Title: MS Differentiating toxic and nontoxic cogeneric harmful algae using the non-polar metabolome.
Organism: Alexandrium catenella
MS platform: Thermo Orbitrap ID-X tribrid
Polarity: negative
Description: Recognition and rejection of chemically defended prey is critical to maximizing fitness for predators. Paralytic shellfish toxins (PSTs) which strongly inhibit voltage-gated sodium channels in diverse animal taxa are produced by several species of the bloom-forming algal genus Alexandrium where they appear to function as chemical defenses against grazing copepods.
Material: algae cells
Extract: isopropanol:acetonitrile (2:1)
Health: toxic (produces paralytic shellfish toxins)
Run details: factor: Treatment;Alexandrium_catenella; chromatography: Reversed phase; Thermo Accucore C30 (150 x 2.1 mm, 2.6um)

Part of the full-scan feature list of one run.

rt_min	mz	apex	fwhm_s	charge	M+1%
2.75	507.222	2.2e5	3	-	-
2.76	1005.560	2.6e5	3	-	-
2.76	697.407	2.2e5	6	-	-
2.76	766.451	2.0e5	6	-	-
2.76	1722.013	1.8e5	3	1	123
2.76	700.426	1.3e5	4	-	-
2.76	675.432	1.2e5	3	-	-
2.77	1531.923	4.3e5	4	1	125
2.77	173.435	3.9e5	4	-	-
2.77	818.083	3.4e5	4	-	-
2.77	804.925	3.3e5	4	-	-
2.77	509.277	2.2e5	3	-	-
2.77	1567.902	2.2e5	3	-	-
2.77	843.548	2.1e5	4	-	-
2.77	202.993	1.9e5	3	-	-
2.77	819.097	1.7e5	3	-	-
2.77	798.912	1.5e5	4	-	-
2.77	824.313	1.5e5	4	-	-
2.77	862.596	1.1e5	6	-	-
2.77	821.552	8.3e4	4	-	-
2.78	805.916	1.8e5	4	-	-
2.78	1646.922	1.4e5	6	-	-
2.78	991.520	1.4e5	4	-	-
2.78	273.187	1.3e5	6	-	-
2.78	786.455	1.3e5	6	-	-
2.78	1850.036	1.3e5	4	-	-
2.78	956.546	1.0e5	3	-	-
2.79	173.436	4.0e5	5	-	-
2.79	857.506	3.6e5	4	1	63
2.79	765.446	2.7e5	4	-	-
2.80	623.453	4.6e5	7	1	29
2.80	457.402	3.0e5	3	-	-
2.80	839.458	1.9e5	3	1	61
2.80	1628.057	1.2e5	4	-	-
2.80	1568.907	1.1e5	3	-	-
2.80	253.093	9.0e4	3	-	-
2.81	866.470	2.1e5	4	1	52
2.81	541.412	2.0e5	3	-	-
2.81	870.567	1.7e5	2	-	-
2.81	1645.918	1.5e5	5	-	-
